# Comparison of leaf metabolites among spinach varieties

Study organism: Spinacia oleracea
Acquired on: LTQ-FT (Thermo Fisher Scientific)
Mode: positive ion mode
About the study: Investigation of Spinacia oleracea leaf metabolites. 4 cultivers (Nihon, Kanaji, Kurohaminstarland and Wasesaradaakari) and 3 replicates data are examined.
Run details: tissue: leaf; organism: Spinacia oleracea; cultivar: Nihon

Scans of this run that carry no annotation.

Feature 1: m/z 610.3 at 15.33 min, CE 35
398.2	100
449.3	91
448.3	60
397.3	56
578.3	31
366.3	15
195.1	15
437.2	14
369.1	9
236.2	8
368.1	8
196.2	8
577.6	7
436.2	7
365.3	6
237.2	4
593.2	4
435.3	4

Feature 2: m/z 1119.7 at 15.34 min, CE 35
893.2	100
722.4	84

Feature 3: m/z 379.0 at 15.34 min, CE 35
311.0	100
310.1	42

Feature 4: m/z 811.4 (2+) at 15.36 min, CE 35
736.8	100
680.2	47
737.4	34
681.1	23
788.4	17
1165.6	17
723.1	17
666.5	11
1222.6	11
793.7	10
728.1	9
1164.5	9
789.1	8
1066.6	7
1065.6	5
1166.6	5
995.5	5
801.9	5

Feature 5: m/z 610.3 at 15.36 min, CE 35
398.2	100
448.2	96
449.2	91
397.2	74
578.2	34
195.1	19
366.2	15
577.3	14
365.2	12
437.2	11
369.3	11
368.1	11
436.1	10
236.2	9
592.4	6
196.2	5
237.2	5
593.2	4

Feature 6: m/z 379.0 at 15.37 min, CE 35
311.0	100
310.1	43

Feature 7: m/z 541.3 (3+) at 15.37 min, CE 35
736.5	100
491.3	13
509.6	8
680.0	5
525.3	4
737.4	4
497.8	3

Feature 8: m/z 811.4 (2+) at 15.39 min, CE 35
736.8	100
680.2	46
737.5	40
788.5	26
680.8	23
1165.6	19
666.2	15
722.7	15
1222.6	10
793.5	9
1164.6	9
1066.5	9
728.1	8
723.4	6
1166.7	6
1221.8	6
1065.5	5
995.4	5

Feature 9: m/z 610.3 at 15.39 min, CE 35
449.3	100
398.2	96
397.2	71
448.2	70
578.4	36
195.2	16
366.2	12
437.2	12
436.2	11
369.2	10
577.3	10
368.1	9
365.2	9
236.1	7
196.2	6
592.3	4
237.2	4
224.1	3

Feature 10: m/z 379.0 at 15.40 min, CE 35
311.0	100
310.1	41

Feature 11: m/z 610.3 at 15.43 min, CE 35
449.3	100
398.3	98
397.2	55
448.2	49
578.2	36
195.1	14
437.2	13
365.2	10
366.2	10
236.2	10
369.2	8
436.3	8
196.2	6
368.2	6
577.2	4
592.2	4
174.1	3
237.1	3

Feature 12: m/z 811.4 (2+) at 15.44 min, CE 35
736.7	100
680.2	58
737.4	32
788.5	20
1165.5	16
680.9	16
722.9	15
666.2	11
1222.5	9
1164.4	8
793.3	7
1066.6	7
794.0	6
1166.6	6
666.9	6
1065.6	5
1221.6	4
727.8	4

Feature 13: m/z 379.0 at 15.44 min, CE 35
311.0	100
310.0	35

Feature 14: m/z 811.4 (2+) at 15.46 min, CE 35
736.9	100
680.2	43
1165.5	14
666.3	13
723.1	12
788.3	10
681.0	9
788.9	8
793.8	8
1164.7	8
1222.6	6
1066.5	5
728.1	5
1065.5	4
1166.5	3
738.0	3
802.1	3
995.6	3

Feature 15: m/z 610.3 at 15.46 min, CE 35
449.2	100
398.2	94
448.2	57
397.2	53
578.4	32
195.1	16
577.7	13
437.1	12
366.3	11
369.2	9
436.1	9
365.2	9
236.2	7
368.2	7
592.3	6
196.2	5
237.2	4
334.3	3

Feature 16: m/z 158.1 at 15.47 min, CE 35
140.2	100
112.3	98
116.2	2

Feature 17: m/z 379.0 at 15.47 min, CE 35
311.0	100
310.0	36

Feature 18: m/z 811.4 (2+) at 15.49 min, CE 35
736.9	100
680.5	34
788.5	17
1165.5	13
666.2	12
722.7	10
679.8	10
793.9	8
1222.5	7
1066.5	6
1164.5	6
1166.5	5
727.8	4
681.3	4
728.5	4
723.4	3
1065.3	3
671.5	3

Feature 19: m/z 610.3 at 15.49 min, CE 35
398.3	100
449.2	96
448.3	67
397.2	61
578.3	44
195.1	15
366.3	13
437.2	11
369.3	11
368.2	8
236.1	8
365.3	8
436.2	8
196.2	6
434.2	4
435.2	4
237.1	4
593.2	4

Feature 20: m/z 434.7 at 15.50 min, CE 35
331.2	100
326.2	65
328.7	21
226.2	8
313.2	6
213.2	5
382.3	4
298.2	4
425.7	3
327.2	3
308.2	3

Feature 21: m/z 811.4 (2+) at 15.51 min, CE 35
737.0	100
680.2	54
666.4	20
736.4	17
1165.6	17
680.9	16
722.8	15
788.3	13
793.5	12
789.1	10
1164.6	8
1222.6	6
1166.5	6
737.9	6
728.4	5
723.5	5
1066.5	5
1221.8	4

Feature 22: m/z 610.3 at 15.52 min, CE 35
449.2	100
398.2	96
448.2	66
397.3	58
578.3	37
195.1	14
366.3	13
437.2	12
365.3	11
369.3	10
368.1	9
436.2	8
236.2	8
593.2	5
237.2	4
592.2	4
577.4	4
196.2	3

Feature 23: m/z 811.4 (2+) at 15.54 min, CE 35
736.9	100
680.5	46
788.5	18
723.0	15
679.8	14
1165.5	13
666.1	11
1164.6	8
1066.5	7
728.1	7
1222.6	6
793.8	6
1166.6	4
666.9	4
738.0	3
793.2	3
681.4	3
1065.4	3

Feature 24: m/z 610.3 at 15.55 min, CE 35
398.2	100
449.2	96
448.2	69
397.2	66
578.4	34
195.2	16
366.2	14
437.3	13
368.1	11
236.2	10
436.2	9
369.2	9
577.3	9
365.2	6
196.2	6
593.1	5
237.3	5
592.2	4

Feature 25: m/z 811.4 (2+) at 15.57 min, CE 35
736.8	100
680.5	65
737.5	34
788.4	20
1165.6	15
666.2	13
1164.7	13
722.9	12
679.8	12
1222.6	9
1066.4	8
793.3	6
789.0	6
1166.6	6
723.6	6
666.9	5
1065.6	5
727.8	5

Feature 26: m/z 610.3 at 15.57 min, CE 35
398.2	100
449.1	96
448.1	61
397.2	51
578.2	31
195.1	15
366.3	12
369.2	11
437.1	10
365.2	10
436.2	9
236.2	6
196.2	6
368.2	5
577.2	4
337.2	4
237.2	3
434.3	3

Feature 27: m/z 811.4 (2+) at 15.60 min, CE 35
736.7	100
680.2	58
737.5	39
788.5	25
1165.6	24
666.5	17
681.0	17
722.9	15
728.0	9
1164.5	9
1066.6	9
1222.6	7
793.2	7
793.9	7
1166.6	6
1065.5	5
994.4	5
1221.6	4

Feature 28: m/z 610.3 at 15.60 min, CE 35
398.3	100
449.3	98
448.2	69
397.2	63
578.2	37
195.2	16
366.2	14
437.1	13
369.3	11
236.2	10
436.1	10
368.3	7
365.2	7
196.2	5
592.2	5
435.1	4
577.2	4
593.3	4

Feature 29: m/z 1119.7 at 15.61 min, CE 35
1075.2	100
560.4	54

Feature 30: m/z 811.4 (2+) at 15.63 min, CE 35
737.0	100
680.5	40
679.9	31
736.3	23
666.2	16
788.3	14
1165.5	14
1164.6	12
722.7	11
793.6	11
728.0	7
1222.5	7
1166.6	6
1066.5	6
789.0	6
667.0	5
1065.6	5
723.5	5

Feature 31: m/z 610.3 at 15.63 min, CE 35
449.2	100
398.3	97
448.2	70
397.2	66
578.3	27
195.1	15
366.2	15
436.3	12
437.3	12
369.3	10
365.2	10
577.3	8
368.2	7
236.3	7
196.2	6
592.2	4
435.2	4
434.1	4

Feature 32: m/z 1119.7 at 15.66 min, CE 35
763.0	100
1075.6	33
667.3	22

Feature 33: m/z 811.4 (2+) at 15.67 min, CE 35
736.9	100
680.3	54
788.5	18
1165.5	14
666.2	11
793.6	10
722.7	8
1066.5	8
737.8	7
1222.6	7
1164.6	6
728.0	6
1166.7	6
723.5	4
1065.3	4
681.4	3
1223.6	3
666.9	3

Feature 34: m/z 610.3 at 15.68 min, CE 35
398.2	100
449.2	94
448.2	83
397.2	79
578.4	31
195.2	19
366.3	14
577.5	12
437.2	11
368.2	10
369.2	10
365.2	9
436.2	9
236.2	8
196.3	7
592.2	6
593.3	5
174.2	3

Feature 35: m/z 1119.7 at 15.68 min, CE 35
583.4	100

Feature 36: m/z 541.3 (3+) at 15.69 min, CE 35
736.5	100
491.3	11
509.6	8
497.9	7
679.9	5
525.4	5
379.1	3
737.4	3
582.7	3
456.1	2
465.3	2
626.3	2

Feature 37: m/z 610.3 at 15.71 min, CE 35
448.2	100
397.2	88
398.3	84
449.2	80
578.3	29
195.1	19
577.3	14
366.2	13
436.2	13
368.2	11
365.2	11
437.2	10
369.2	9
236.2	8
592.2	5
196.2	4
434.3	4
224.2	3

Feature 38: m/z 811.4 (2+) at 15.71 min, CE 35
737.1	100
680.2	55
736.4	32
788.5	20
1165.5	20
723.2	14
680.9	13
793.6	13
666.2	11
1164.5	9
1222.5	8
1066.5	7
728.0	7
1166.5	7
1221.7	4
667.0	4
722.4	3
994.6	3

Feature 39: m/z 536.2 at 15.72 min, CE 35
429.1	100
195.1	93
177.1	81
356.2	53
518.4	50
447.0	28
523.9	22
522.8	21
324.9	19
435.6	18
495.9	18
197.6	16
485.4	16
478.8	16
200.5	14
198.3	14
339.0	13
499.5	13

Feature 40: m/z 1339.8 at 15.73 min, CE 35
1045.6	100
942.5	93

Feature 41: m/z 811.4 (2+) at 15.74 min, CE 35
736.9	100
680.2	40
680.9	16
1165.5	14
788.3	13
666.2	10
722.7	9
1164.5	8
723.4	6
737.9	6
1222.5	6
789.0	6
1066.5	5
793.6	5
1166.6	5
728.1	4
995.5	3
1065.4	3

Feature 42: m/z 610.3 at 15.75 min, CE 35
449.2	100
398.2	95
448.1	59
397.2	46
578.2	35
195.2	14
366.2	13
369.2	10
368.2	9
437.2	9
365.1	8
236.1	7
436.3	6
196.2	6
592.4	4
435.5	4
237.2	4
174.2	3

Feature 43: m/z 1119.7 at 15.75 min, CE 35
630.4	100

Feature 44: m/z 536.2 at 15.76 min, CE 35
177.2	100
195.0	70
356.7	45
356.1	34
324.7	26
447.1	20
429.1	20
338.7	20
518.3	17
466.8	13
483.1	13
500.5	12
422.1	12
502.7	11
348.2	11
517.2	11
323.9	10
355.3	10

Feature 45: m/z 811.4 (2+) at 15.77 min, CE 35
736.9	100
680.2	42
788.5	18
1165.5	11
681.0	11
722.7	10
666.2	10
793.6	8
1164.6	7
1222.6	6
1065.6	5
1166.5	5
728.1	4
1066.4	4
737.9	3
723.5	3
1221.6	3
666.9	3

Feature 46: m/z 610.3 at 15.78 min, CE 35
398.2	100
449.2	95
448.2	59
397.2	53
578.2	38
195.1	16
366.3	11
437.2	10
365.2	8
369.3	8
436.2	7
368.2	7
236.2	6
577.3	6
196.2	5
435.3	5
593.2	4
592.4	3

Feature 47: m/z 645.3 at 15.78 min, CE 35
303.2	100
465.1	56
627.0	37
285.2	28
267.2	20
483.2	8
401.3	4
436.2	3
626.4	3
599.1	3
523.2	3
212.0	3
620.6	3
241.3	3
433.1	3
416.9	3
379.8	2
447.2	2

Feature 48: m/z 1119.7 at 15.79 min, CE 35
1070.5	100
1101.4	57
1102.6	46

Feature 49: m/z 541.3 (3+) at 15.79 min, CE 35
736.5	100
491.4	11
509.7	8
525.6	6
737.3	5
379.2	5
497.9	4
680.4	4
679.8	3
482.2	3
626.3	2
465.3	2

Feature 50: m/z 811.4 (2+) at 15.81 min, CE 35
736.7	100
680.2	57
737.5	34
788.5	26
1165.5	20
680.9	14
722.7	12
666.7	12
1164.6	11
1222.5	8
1166.5	8
1066.5	7
793.3	6
1065.5	6
666.0	6
794.0	5
1221.5	4
723.4	4

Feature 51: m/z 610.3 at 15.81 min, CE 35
449.2	100
398.3	87
448.2	66
397.2	60
578.3	32
195.1	17
436.2	12
437.2	10
366.2	10
369.3	9
236.2	8
365.1	8
577.3	7
368.3	6
196.1	5
592.3	4
593.3	4
237.3	4

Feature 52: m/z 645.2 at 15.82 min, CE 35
303.1	100
627.0	55
465.1	48
267.2	25
285.1	20
482.7	13
524.1	4
436.2	4
403.3	3
423.0	3
571.7	2
459.2	2

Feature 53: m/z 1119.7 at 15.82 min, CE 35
1063.8	100
957.4	39

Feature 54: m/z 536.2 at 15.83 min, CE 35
195.2	100
177.1	62
492.1	40
450.3	32
518.1	23
356.7	19
338.6	14
288.1	14
355.9	13
518.7	10
339.2	8
467.8	8
486.6	7
354.4	7
357.3	7
366.8	6
324.4	6
374.3	5

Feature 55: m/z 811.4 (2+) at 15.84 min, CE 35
736.9	100
680.2	41
666.2	17
788.3	16
1165.5	12
722.8	10
680.9	10
1164.6	9
789.0	8
1066.5	7
1222.5	7
728.1	7
793.2	6
723.5	5
1166.5	4
794.2	4
1065.4	3
738.0	3

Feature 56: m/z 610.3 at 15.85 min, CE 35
449.2	100
398.2	92
448.1	56
397.3	50
578.2	36
195.1	15
366.2	14
437.2	11
369.3	8
436.1	7
196.2	6
365.2	5
368.2	5
237.2	4
577.4	4
236.2	4
337.4	4
593.3	4

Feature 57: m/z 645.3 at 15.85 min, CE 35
303.1	100
464.9	60
626.8	49
285.2	18
267.2	17
482.7	6
627.7	4
436.2	4
624.3	4
636.1	3
321.1	3
566.8	2

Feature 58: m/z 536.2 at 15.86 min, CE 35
177.2	100
195.2	89
288.2	84
492.1	50
356.0	45
518.0	40
339.0	35
450.1	25
354.7	15
325.2	10
416.1	9
356.9	8
442.9	8
519.2	7
404.3	7
504.4	7
419.5	6
358.9	6

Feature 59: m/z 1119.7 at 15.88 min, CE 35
853.3	100
1030.3	93
720.2	55

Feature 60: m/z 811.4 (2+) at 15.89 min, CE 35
736.8	100
680.2	52
737.4	29
788.4	21
681.0	21
1165.5	19
666.2	15
722.7	12
1222.5	9
1164.5	9
789.0	9
793.8	9
1066.5	8
728.0	7
667.0	6
1166.5	5
723.5	5
1065.4	5

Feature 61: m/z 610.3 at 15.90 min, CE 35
449.2	100
398.2	99
448.2	59
397.2	58
578.3	30
195.1	14
366.2	12
437.2	12
436.2	9
365.1	9
196.1	9
369.2	8
236.2	7
368.3	6
577.3	6
348.2	4
174.1	3
237.3	3

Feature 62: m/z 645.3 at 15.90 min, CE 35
303.2	100
465.0	66
626.9	48
285.1	29
267.1	18
436.2	6
483.0	5
507.6	4
320.9	3
480.7	3
428.2	3
600.1	2
603.7	2
628.6	2
241.2	2

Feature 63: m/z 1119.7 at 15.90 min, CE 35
1032.9	100
1013.2	92
705.1	53
795.1	28

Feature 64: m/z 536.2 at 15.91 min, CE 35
492.2	100
450.2	52
288.1	51
177.3	36
518.1	29
473.1	24
195.1	23
339.0	17
356.3	14
374.2	10
469.5	10
436.8	8
442.4	8
468.1	7
517.2	7
338.1	7
501.2	6
493.5	6

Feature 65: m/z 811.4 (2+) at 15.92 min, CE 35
736.7	100
680.2	56
737.4	31
788.5	19
1165.6	16
680.9	15
666.2	13
722.8	11
1222.6	8
1066.5	8
1164.6	8
794.0	8
728.0	7
793.4	4
1166.5	4
995.6	4
1065.5	4
802.1	3

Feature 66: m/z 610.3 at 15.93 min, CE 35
449.2	100
398.2	87
448.2	60
397.2	57
578.2	35
195.1	16
366.3	12
437.2	9
369.2	9
365.2	8
368.1	8
236.1	8
436.2	6
577.3	6
196.2	5
237.2	4
174.0	3
435.2	3

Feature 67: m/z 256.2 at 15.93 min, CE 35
239.1	100
130.3	11
228.0	8
215.1	8
102.3	5
88.3	4
131.5	3
220.3	3
116.3	3
214.1	2
211.5	2
210.5	2
248.3	2

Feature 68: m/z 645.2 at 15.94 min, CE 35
303.2	100
465.0	92
626.8	76
627.5	36
285.2	34
436.2	16
560.1	10
481.1	9
589.7	8
483.1	8
480.4	7
434.5	6
628.1	6
236.0	6
447.0	5
617.1	5
420.1	5
241.0	5

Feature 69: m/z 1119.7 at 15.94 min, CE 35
909.1	100
766.4	69
344.5	47
775.1	37
509.3	20
595.8	20

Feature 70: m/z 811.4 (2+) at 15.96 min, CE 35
736.8	100
680.4	71
737.5	34
788.5	22
1165.5	21
722.8	20
666.5	19
1066.4	11
793.9	11
1164.5	10
793.3	7
1222.7	7
1166.5	6
728.6	6
1221.8	5
1065.4	5
727.7	4
723.5	4

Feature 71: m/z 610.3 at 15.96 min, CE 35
398.2	100
449.2	93
448.2	55
397.2	54
578.3	41
195.1	17
366.3	14
437.3	11
369.2	10
236.2	8
368.2	8
436.2	7
365.3	7
593.3	6
196.2	5
592.3	5
577.2	3
237.2	3

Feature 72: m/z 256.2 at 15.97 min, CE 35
239.2	100
130.2	14
203.0	8
249.9	5
210.3	3
102.3	3
228.2	3
88.3	3
227.3	2
240.9	2
237.7	2
166.3	2
215.0	2
186.4	2
247.6	2

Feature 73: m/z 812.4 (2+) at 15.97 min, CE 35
737.9	100
736.9	55
681.4	54
680.6	42
789.4	27
723.8	21
1166.5	17
1165.5	13
1167.6	13
666.6	12
794.6	12
1067.5	10
667.4	10
729.0	9
1224.6	9
1223.4	8
722.7	6
1222.3	6

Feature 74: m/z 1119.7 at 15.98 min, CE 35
1012.5	100
909.3	37
